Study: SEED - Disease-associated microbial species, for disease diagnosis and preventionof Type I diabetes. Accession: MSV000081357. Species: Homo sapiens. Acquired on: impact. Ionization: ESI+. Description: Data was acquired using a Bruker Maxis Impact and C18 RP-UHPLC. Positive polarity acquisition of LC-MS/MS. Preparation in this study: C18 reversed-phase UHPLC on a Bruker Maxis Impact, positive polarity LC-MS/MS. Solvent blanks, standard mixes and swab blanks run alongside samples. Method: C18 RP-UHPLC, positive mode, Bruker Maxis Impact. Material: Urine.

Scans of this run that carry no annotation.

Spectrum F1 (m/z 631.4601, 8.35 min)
moz: [117.0943, 305.1661, 337.1171, 365.1490, 447.2990, 628.3618, 628.4252, 628.9303, 629.4308, 629.4764, 631.4578]
rel_int: [4, 2, 3, 2, 2, 2, 7, 3, 9, 18, 100]

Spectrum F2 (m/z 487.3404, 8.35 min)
moz: [173.0910, 233.0857, 484.4324, 485.3647, 487.3447]
rel_int: [8, 6, 12, 100, 63]

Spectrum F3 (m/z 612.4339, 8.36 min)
moz: [269.1457, 315.1057, 505.3516, 609.3619, 609.4262, 609.9250, 610.3609, 610.4342, 612.4340]
rel_int: [1, 1, 1, 1, 2, 1, 1, 1, 100]

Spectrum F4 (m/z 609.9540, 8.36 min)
moz: [117.0962, 157.1089, 175.1399, 215.1355, 283.2712, 313.2121, 331.2219, 337.1148, 389.2631, 417.2526, 447.3052, 505.3417, 563.3978, 606.3984, 606.4672, 606.9204, 607.4338, 608.4247]
rel_int: [41, 29, 54, 26, 37, 36, 36, 74, 34, 28, 44, 35, 33, 29, 40, 37, 100, 100]

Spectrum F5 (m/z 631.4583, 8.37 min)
moz: [117.0939, 319.2353, 337.1154, 365.1477, 389.2659, 447.3063, 505.3531, 589.3638, 621.4269, 627.9446, 628.3722, 628.4240, 628.9338, 629.3688, 629.4739, 629.9279, 631.4573]
rel_int: [3, 2, 1, 2, 1, 1, 1, 1, 1, 2, 2, 13, 7, 1, 14, 2, 100]

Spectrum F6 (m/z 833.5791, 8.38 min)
moz: [309.2866, 365.1487, 521.3432, 829.5655, 830.5889, 831.4713, 831.5835, 831.9910, 832.0593, 833.5851]
rel_int: [1, 1, 1, 2, 4, 1, 3, 2, 2, 100]

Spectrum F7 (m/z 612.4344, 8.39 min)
moz: [117.0961, 175.1394, 269.1448, 315.1057, 389.2590, 447.3111, 609.3640, 609.4311, 609.8654, 609.9333, 610.3619, 610.4252, 612.4341]
rel_int: [1, 1, 1, 1, 1, 1, 1, 2, 1, 1, 1, 1, 100]

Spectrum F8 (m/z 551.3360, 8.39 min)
moz: [337.1172, 338.1196, 384.2182, 391.1930, 421.2060, 449.2670, 450.2739, 451.2800, 452.2843, 477.2661, 478.2637, 493.2560, 495.2736, 507.3363, 549.3250, 549.3795, 549.4360, 551.3361]
rel_int: [4, 3, 2, 2, 2, 8, 2, 6, 2, 8, 5, 4, 7, 2, 12, 4, 2, 100]

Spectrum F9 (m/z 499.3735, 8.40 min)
moz: [322.8766, 483.3585, 497.3031, 497.3499, 497.4004, 499.3762]
rel_int: [3, 3, 3, 5, 12, 100]

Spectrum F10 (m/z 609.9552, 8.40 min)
moz: [117.0949, 175.1402, 267.1656, 337.1196, 365.1444, 389.2674, 447.3075, 505.3482, 541.3030, 549.3268, 606.4142, 606.4680, 606.9171, 607.4346, 608.4195]
rel_int: [39, 31, 23, 30, 19, 27, 52, 24, 39, 19, 50, 39, 100, 62, 88]

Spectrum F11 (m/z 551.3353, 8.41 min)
moz: [337.1182, 338.1236, 384.2169, 421.2005, 422.1962, 449.2612, 450.2711, 451.2775, 477.2605, 478.2636, 493.2560, 495.2705, 496.2847, 507.3539, 548.3732, 549.3174, 549.3969, 551.3375]
rel_int: [3, 2, 2, 2, 1, 10, 4, 4, 11, 4, 2, 3, 2, 2, 1, 9, 3, 100]

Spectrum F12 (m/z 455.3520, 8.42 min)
moz: [149.1323, 437.3562, 452.3377, 452.5320, 453.3488, 455.3492]
rel_int: [4, 8, 9, 4, 12, 100]

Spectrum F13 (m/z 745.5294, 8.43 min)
moz: [310.2967, 337.1066, 365.1477, 725.8693, 741.9915, 742.4590, 742.5036, 743.5073, 743.9336, 745.5311]
rel_int: [1, 1, 1, 1, 1, 1, 1, 2, 1, 100]

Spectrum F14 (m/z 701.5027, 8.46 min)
moz: [226.9582, 306.2877, 309.2921, 337.1183, 365.1481, 380.2625, 438.3072, 697.9767, 698.4417, 699.4390, 699.4865, 699.5349, 701.5017]
rel_int: [1, 1, 1, 1, 1, 1, 1, 1, 1, 1, 1, 1, 100]

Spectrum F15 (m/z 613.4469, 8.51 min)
moz: [317.1865, 337.1155, 561.3853, 610.4370, 611.4276, 611.9282, 613.4482]
rel_int: [2, 1, 1, 1, 13, 11, 100]

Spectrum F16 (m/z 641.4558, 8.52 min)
moz: [90.9794, 175.1422, 233.1845, 305.1689, 325.2078, 326.2079, 331.2203, 337.1161, 365.1480, 563.3895, 638.4302, 638.9316, 639.3724, 639.4326, 639.9078, 641.4554]
rel_int: [1, 1, 1, 1, 3, 1, 1, 4, 1, 1, 1, 1, 1, 2, 1, 100]

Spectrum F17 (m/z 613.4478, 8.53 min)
moz: [317.1862, 545.3639, 561.3774, 561.8792, 609.9172, 610.3597, 610.4056, 610.4395, 610.9252, 611.4243, 611.9329, 613.4480]
rel_int: [1, 1, 2, 1, 1, 1, 1, 1, 1, 14, 5, 100]

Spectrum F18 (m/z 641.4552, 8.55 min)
moz: [117.0953, 175.1370, 305.1668, 325.2075, 337.1147, 505.3542, 621.4342, 638.4384, 639.4378, 641.4556]
rel_int: [1, 1, 1, 1, 1, 1, 1, 1, 1, 100]

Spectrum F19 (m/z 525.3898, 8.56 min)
moz: [211.1009, 313.2812, 455.2724, 483.3611, 522.3629, 523.3759, 525.3912]
rel_int: [3, 2, 1, 1, 3, 29, 100]

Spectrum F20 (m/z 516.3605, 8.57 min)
moz: [309.2958, 365.1536, 461.2460, 475.3216, 513.3524, 513.3844, 514.3820, 516.3632]
rel_int: [6, 8, 5, 6, 7, 11, 7, 100]

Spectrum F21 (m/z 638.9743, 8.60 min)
moz: [117.0946, 157.1088, 175.1411, 186.1308, 305.1666, 325.2088, 326.2123, 337.1143, 371.2520, 389.2600, 447.3092, 505.3450, 621.4460, 622.4340, 635.4429, 636.4504, 637.3808, 637.4497]
rel_int: [62, 53, 36, 36, 48, 100, 57, 96, 38, 75, 42, 57, 58, 44, 61, 50, 80, 94]

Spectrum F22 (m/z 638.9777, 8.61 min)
moz: [99.0820, 117.0940, 157.1234, 175.1375, 305.1671, 313.2047, 325.2104, 326.2153, 337.1140, 389.2653, 390.8694, 447.3043, 505.3473, 563.3970, 635.4443, 635.6097, 636.4590, 637.4284]
rel_int: [20, 26, 21, 25, 25, 26, 100, 30, 62, 55, 26, 48, 28, 31, 37, 20, 47, 91]

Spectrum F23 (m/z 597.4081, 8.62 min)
moz: [261.1382, 574.4006, 574.9107, 594.4123, 595.3166, 595.4308, 597.4079]
rel_int: [10, 10, 4, 5, 4, 9, 100]

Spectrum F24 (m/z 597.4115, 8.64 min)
moz: [261.1374, 337.1198, 574.4070, 574.9034, 594.4012, 594.9016, 595.4010, 597.4095]
rel_int: [14, 4, 5, 5, 8, 7, 10, 100]

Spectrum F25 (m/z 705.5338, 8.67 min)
moz: [158.9718, 226.9567, 337.1140, 365.1475, 366.1526, 670.9843, 702.5063, 703.4717, 703.5038, 703.9677, 705.5325]
rel_int: [3, 5, 5, 71, 14, 2, 4, 13, 13, 3, 100]

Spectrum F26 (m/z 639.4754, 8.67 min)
moz: [305.1660, 325.2096, 337.1145, 505.3481, 636.4382, 636.4922, 637.1978, 637.4239, 637.5209, 637.9221, 639.4705]
rel_int: [35, 100, 72, 22, 30, 32, 23, 57, 72, 24, 35]

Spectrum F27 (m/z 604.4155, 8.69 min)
moz: [365.1489, 366.1493, 428.2453, 429.2523, 601.3736, 601.4449, 601.8578, 602.3718, 602.4597, 602.9012, 604.4160]
rel_int: [5, 4, 3, 3, 7, 13, 3, 2, 5, 3, 100]

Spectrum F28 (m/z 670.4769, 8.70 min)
moz: [325.2081, 337.1150, 365.1454, 366.1524, 667.4056, 667.4722, 667.5319, 667.9136, 668.4166, 668.4551, 668.5416, 670.4763]
rel_int: [3, 2, 3, 2, 9, 9, 8, 3, 4, 4, 6, 100]

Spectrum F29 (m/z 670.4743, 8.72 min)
moz: [117.0941, 175.1358, 331.2202, 337.1113, 365.1474, 505.3466, 667.4140, 667.4711, 667.5319, 667.9089, 668.4193, 668.4633, 668.5294, 670.4766]
rel_int: [1, 1, 1, 1, 1, 1, 2, 3, 5, 1, 1, 1, 2, 100]

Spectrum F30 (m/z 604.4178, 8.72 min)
moz: [101.0603, 261.1177, 365.1449, 428.2456, 601.3917, 601.4412, 601.4730, 601.8794, 602.4327, 604.4167]
rel_int: [3, 3, 13, 4, 4, 11, 14, 4, 4, 100]

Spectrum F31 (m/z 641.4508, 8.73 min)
moz: [305.1646, 325.2088, 326.2119, 337.1171, 390.8655, 485.3698, 554.3925, 554.8838, 590.9011, 637.9124, 638.4407, 638.9603, 639.4634, 641.4572]
rel_int: [8, 20, 5, 16, 5, 4, 4, 4, 4, 4, 10, 4, 12, 100]

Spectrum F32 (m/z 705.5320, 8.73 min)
moz: [226.9598, 337.1178, 349.1843, 365.1086, 365.1466, 366.1486, 467.3134, 542.4553, 670.4166, 670.4759, 670.9800, 671.4792, 701.5197, 702.5370, 703.4659, 703.5296, 703.9514, 705.5334]
rel_int: [6, 5, 4, 7, 100, 19, 3, 12, 5, 29, 25, 8, 5, 9, 9, 19, 6, 70]

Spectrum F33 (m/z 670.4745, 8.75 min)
moz: [117.0941, 175.1413, 505.3479, 667.0933, 667.4059, 667.4511, 667.5222, 667.9152, 668.9702, 670.4764]
rel_int: [1, 1, 1, 1, 1, 1, 1, 1, 1, 100]

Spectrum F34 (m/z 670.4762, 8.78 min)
moz: [117.0948, 365.1416, 389.2598, 505.3505, 563.3918, 667.4278, 667.5273, 670.4761]
rel_int: [1, 1, 1, 1, 1, 1, 1, 100]

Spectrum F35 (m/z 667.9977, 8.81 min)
moz: [115.0805, 117.0954, 175.1389, 186.1285, 233.1831, 337.1157, 365.1499, 389.2587, 429.2867, 447.3067, 505.3460, 563.3936, 621.4343, 664.4622, 664.9744, 665.4647, 665.5135, 666.4583]
rel_int: [37, 100, 74, 46, 73, 41, 43, 68, 31, 75, 59, 58, 40, 48, 33, 68, 59, 42]

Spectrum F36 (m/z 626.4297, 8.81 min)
moz: [226.9611, 311.2628, 337.1134, 338.1140, 479.0047, 541.0134, 603.4230, 603.9314, 622.0548, 622.9575, 623.0511, 623.4075, 623.8781, 624.0507, 624.3699, 624.4222, 624.8935, 626.4302]
rel_int: [2, 2, 3, 2, 3, 3, 3, 4, 3, 2, 46, 7, 4, 10, 2, 3, 2, 100]

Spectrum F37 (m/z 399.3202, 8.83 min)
moz: [105.0363, 337.1158, 397.3402, 399.3194]
rel_int: [4, 7, 17, 100]

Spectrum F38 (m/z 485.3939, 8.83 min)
moz: [445.3223, 482.3819, 483.3742, 485.3956]
rel_int: [2, 2, 2, 100]

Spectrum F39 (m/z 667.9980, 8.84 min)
moz: [117.0930, 175.1394, 186.1331, 313.2089, 337.1118, 365.1445, 389.2605, 407.2203, 447.3063, 448.3062, 505.3482, 563.3894, 621.4327, 664.4604, 665.4244, 665.4736, 665.5156, 666.4322]
rel_int: [55, 62, 31, 30, 40, 54, 72, 33, 100, 29, 61, 43, 53, 43, 33, 39, 76, 32]

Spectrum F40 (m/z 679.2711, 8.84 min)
moz: [337.1147, 338.1192, 365.1462, 366.1490, 367.1548, 675.9686, 676.4722, 677.4709]
rel_int: [50, 13, 100, 27, 3, 2, 3, 7]

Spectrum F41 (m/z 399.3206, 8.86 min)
moz: [337.1135, 338.1135, 397.2925, 397.3429, 399.3213]
rel_int: [8, 4, 4, 36, 100]

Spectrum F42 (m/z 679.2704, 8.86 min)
moz: [337.1153, 338.1180, 365.1474, 366.1510, 367.1512, 675.9657, 676.4714, 677.4685]
rel_int: [45, 8, 100, 24, 3, 2, 2, 5]

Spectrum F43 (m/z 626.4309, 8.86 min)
moz: [226.9596, 337.1150, 479.0026, 540.0210, 541.0252, 603.4211, 622.0421, 623.0533, 623.3737, 623.4203, 623.7527, 623.8884, 623.9446, 624.0520, 624.4366, 624.9280, 626.4294]
rel_int: [5, 5, 5, 3, 9, 5, 4, 100, 13, 20, 5, 6, 4, 17, 9, 3, 38]

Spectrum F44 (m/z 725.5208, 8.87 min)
moz: [117.0939, 337.1162, 365.1393, 447.3082, 681.4987, 706.5071, 706.8388, 722.4100, 722.4700, 722.5304, 723.4120, 723.4977, 723.9841, 725.5196]
rel_int: [5, 7, 5, 4, 4, 8, 4, 6, 7, 5, 5, 15, 5, 100]

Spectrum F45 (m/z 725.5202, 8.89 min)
moz: [438.3059, 438.7991, 525.3716, 563.3995, 621.3470, 680.4768, 706.5076, 722.4113, 722.5017, 722.9851, 723.4708, 725.5187]
rel_int: [4, 4, 4, 4, 5, 4, 5, 7, 9, 5, 7, 100]

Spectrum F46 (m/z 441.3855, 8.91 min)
moz: [109.1049, 121.1052, 123.1208, 135.1211, 137.1364, 147.1219, 149.1006, 177.1697, 187.1568, 191.1463, 191.1854, 233.1982, 235.1758, 287.2451, 423.3759, 438.3581, 439.3636, 441.3861]
rel_int: [5, 4, 4, 8, 3, 4, 9, 3, 4, 4, 4, 4, 6, 12, 4, 13, 7, 100]

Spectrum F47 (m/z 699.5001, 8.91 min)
moz: [117.0937, 226.9600, 337.1167, 349.1940, 409.2791, 459.3367, 460.3461, 467.3261, 669.4650, 696.1270, 696.4554, 696.7888, 696.9711, 697.4852, 697.9788, 699.4976]
rel_int: [2, 6, 3, 4, 2, 4, 3, 1, 2, 3, 7, 2, 2, 7, 8, 100]

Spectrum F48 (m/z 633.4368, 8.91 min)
moz: [101.0636, 158.9693, 226.9572, 365.1482, 608.3956, 623.4328, 630.4332, 630.4791, 630.9333, 631.4434, 633.4378]
rel_int: [3, 9, 8, 4, 3, 3, 12, 6, 5, 29, 100]

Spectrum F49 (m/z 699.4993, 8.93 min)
moz: [117.0972, 226.9588, 337.1159, 349.1918, 371.2504, 447.3130, 459.3321, 490.8332, 563.4146, 621.4413, 696.1174, 696.4302, 696.4738, 696.9772, 697.4827, 697.7884, 697.9771, 699.4990]
rel_int: [1, 2, 1, 1, 1, 1, 1, 1, 1, 1, 1, 1, 2, 1, 3, 1, 2, 100]

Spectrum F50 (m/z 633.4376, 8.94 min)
moz: [158.9692, 226.9600, 337.1208, 608.0635, 608.3944, 630.4265, 630.4832, 630.9388, 631.3832, 631.4442, 633.4405]
rel_int: [10, 13, 9, 8, 4, 10, 12, 6, 8, 46, 100]

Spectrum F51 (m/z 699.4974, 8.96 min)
moz: [117.0949, 175.1377, 226.9563, 311.3022, 337.1216, 349.1927, 447.3046, 505.3464, 696.4642, 696.9699, 697.4811, 697.5303, 697.9851, 699.4984]
rel_int: [1, 1, 1, 1, 1, 1, 1, 1, 1, 1, 1, 1, 1, 100]

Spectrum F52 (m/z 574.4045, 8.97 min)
moz: [261.1168, 300.8914, 337.1163, 338.1190, 365.1469, 571.4376, 572.3994, 572.4428, 574.4054]
rel_int: [19, 4, 15, 9, 24, 20, 4, 8, 100]

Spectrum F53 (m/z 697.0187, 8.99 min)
moz: [117.0932, 157.1084, 175.1403, 186.1305, 313.2084, 331.2132, 337.1140, 389.2687, 447.3075, 448.3150, 505.3503, 563.3964, 621.4362, 679.4894, 693.4733, 694.4781, 695.4227, 695.4852]
rel_int: [44, 26, 33, 44, 20, 19, 25, 46, 45, 23, 44, 37, 39, 37, 100, 65, 19, 66]

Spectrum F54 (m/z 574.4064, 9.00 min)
moz: [233.0840, 261.1190, 337.1162, 338.1209, 365.1484, 366.1501, 571.4348, 572.4351, 574.4056]
rel_int: [4, 14, 33, 5, 24, 4, 52, 19, 100]

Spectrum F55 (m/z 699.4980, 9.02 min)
moz: [117.0942, 389.2615, 447.3069, 505.3451, 563.3949, 697.4937, 699.4979]
rel_int: [1, 1, 1, 1, 1, 1, 100]

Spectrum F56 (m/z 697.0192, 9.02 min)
moz: [117.0942, 157.1079, 175.1380, 186.1284, 233.1806, 331.2171, 389.2593, 447.3056, 505.3517, 506.3638, 563.3934, 621.4274, 622.4383, 679.4800, 693.4734, 694.4105, 694.4823, 695.4893]
rel_int: [58, 35, 21, 47, 30, 36, 66, 55, 52, 20, 61, 35, 22, 38, 100, 20, 73, 70]

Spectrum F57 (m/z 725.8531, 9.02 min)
moz: [371.2467, 380.2613, 409.2796, 438.8038, 447.3023, 467.3244, 496.3456, 525.3610, 525.8715, 563.3994, 593.3466, 706.8398, 707.4796, 722.4971, 723.4165, 723.4667, 723.5392, 725.8522]
rel_int: [2, 2, 3, 3, 3, 2, 2, 2, 2, 2, 2, 3, 2, 2, 2, 3, 3, 100]

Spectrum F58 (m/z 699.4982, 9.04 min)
moz: [117.0954, 389.2590, 447.3096, 621.4362, 699.4985]
rel_int: [1, 1, 1, 1, 100]

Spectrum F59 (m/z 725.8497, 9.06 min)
moz: [117.0926, 133.0917, 157.1079, 337.1104, 409.2724, 429.2871, 438.2985, 438.7949, 447.3025, 467.3245, 496.3550, 563.3922, 706.1717, 706.8401, 723.4186, 723.4983, 724.3377, 725.8529]
rel_int: [3, 1, 2, 2, 2, 1, 2, 2, 2, 1, 2, 2, 2, 2, 3, 6, 1, 100]

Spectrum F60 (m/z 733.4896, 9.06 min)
moz: [117.0945, 357.2888, 421.2437, 505.3540, 563.3975, 698.4890, 699.4128, 699.4999, 700.0001, 700.5011, 700.9982, 701.4878, 702.4785, 730.4751, 730.5248, 731.4799, 731.5438, 731.9731]
rel_int: [6, 7, 4, 4, 4, 13, 4, 100, 77, 36, 19, 6, 4, 6, 6, 6, 10, 8]

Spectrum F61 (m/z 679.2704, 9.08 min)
moz: [337.1145, 338.1184, 365.1468, 366.1503, 367.1526, 677.4647]
rel_int: [50, 9, 100, 26, 2, 19]

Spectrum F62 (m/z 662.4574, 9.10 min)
moz: [309.2877, 337.1099, 365.1444, 366.1548, 460.8193, 599.4439, 658.9538, 659.4602, 659.5225, 659.9541, 660.4579, 660.5250, 660.9503, 662.4581]
rel_int: [6, 7, 26, 4, 4, 8, 18, 18, 31, 4, 15, 10, 5, 100]

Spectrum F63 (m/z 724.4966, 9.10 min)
moz: [117.0953, 186.1289, 338.1227, 438.3015, 447.3064, 467.3169, 496.3431, 621.4304, 679.4731, 706.1691, 720.9975, 721.4822, 721.5529, 721.9883, 722.4379, 722.5275, 722.9855, 724.4860]
rel_int: [4, 4, 4, 8, 5, 4, 7, 5, 4, 6, 4, 5, 6, 4, 4, 6, 4, 100]

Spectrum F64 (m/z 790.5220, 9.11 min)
moz: [89.0640, 337.1156, 338.1158, 365.1447, 445.2415, 447.3308, 467.3296, 478.3736, 490.8322, 787.5186, 787.5623, 788.0433, 788.5573, 790.5256]
rel_int: [3, 6, 3, 6, 3, 3, 3, 3, 3, 6, 7, 5, 5, 100]

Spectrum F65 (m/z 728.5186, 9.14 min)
moz: [724.9879, 725.5161, 725.6046, 725.8528, 725.9875, 726.1865, 726.5197, 726.8520, 728.5186]
rel_int: [14, 64, 2, 71, 2, 50, 31, 10, 100]

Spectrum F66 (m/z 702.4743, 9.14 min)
moz: [157.1272, 158.9716, 226.9572, 337.1153, 365.1463, 366.1463, 698.4916, 698.9908, 699.4952, 699.6146, 699.9991, 700.5013, 702.4714]
rel_int: [2, 4, 12, 3, 20, 2, 4, 19, 100, 3, 79, 39, 59]

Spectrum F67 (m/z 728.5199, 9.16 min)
moz: [447.3069, 505.3430, 724.4873, 724.9860, 725.5190, 725.8529, 725.9949, 726.1879, 726.5211, 726.8552, 728.5191]
rel_int: [1, 1, 1, 6, 31, 34, 2, 26, 13, 4, 100]

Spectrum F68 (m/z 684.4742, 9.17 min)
moz: [337.1156, 338.1189, 365.1486, 366.1474, 367.1520, 368.1678, 661.4719, 661.9686, 662.9653, 680.4565, 680.8837, 680.9636, 681.2458, 681.4654, 681.9697, 682.4593, 682.5063, 684.4742]
rel_int: [3, 3, 4, 5, 6, 2, 5, 3, 2, 2, 2, 23, 2, 19, 8, 5, 3, 100]

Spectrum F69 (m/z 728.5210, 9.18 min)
moz: [117.0949, 389.2605, 447.3074, 505.3494, 563.3968, 679.4798, 724.9913, 725.5184, 725.8540, 725.9961, 726.1896, 726.5216, 726.8584, 728.5198]
rel_int: [1, 1, 1, 1, 1, 1, 3, 20, 22, 1, 15, 8, 3, 100]

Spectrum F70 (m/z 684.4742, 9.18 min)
moz: [337.1139, 338.1208, 339.1181, 365.1466, 366.1501, 367.1521, 661.4690, 661.9673, 662.4661, 680.9625, 681.4680, 681.9731, 682.4653, 682.9673, 684.4739]
rel_int: [3, 3, 3, 4, 6, 3, 4, 2, 2, 20, 14, 3, 3, 2, 100]

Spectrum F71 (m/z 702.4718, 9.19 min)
moz: [144.0769, 157.1282, 158.9679, 175.1412, 226.9592, 294.9479, 337.1132, 362.9372, 365.1475, 366.1502, 430.9226, 698.9911, 699.4970, 699.9976, 700.4974, 702.4758]
rel_int: [3, 4, 5, 7, 18, 6, 8, 4, 32, 4, 3, 12, 62, 50, 28, 100]

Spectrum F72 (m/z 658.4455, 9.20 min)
moz: [184.8977, 216.9310, 320.8785, 337.1207, 390.8719, 655.4561, 655.9609, 656.0885, 656.4354, 656.4745, 658.4478]
rel_int: [4, 5, 6, 11, 4, 8, 8, 4, 5, 6, 100]

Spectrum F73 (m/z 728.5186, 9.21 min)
moz: [337.1155, 389.2629, 447.3055, 505.3501, 724.9886, 725.5190, 725.8533, 726.1860, 726.5220, 726.8564, 728.5188]
rel_int: [1, 1, 1, 1, 1, 13, 15, 11, 5, 2, 100]

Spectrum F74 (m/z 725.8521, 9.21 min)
moz: [117.0931, 157.1266, 175.1369, 186.1272, 233.1807, 331.2216, 337.1141, 389.2620, 447.3054, 467.3182, 496.8522, 505.3479, 525.3684, 563.3897, 621.4360, 679.4846, 723.4072, 725.8522]
rel_int: [5, 3, 5, 3, 2, 2, 7, 6, 6, 3, 2, 7, 2, 5, 4, 2, 3, 100]
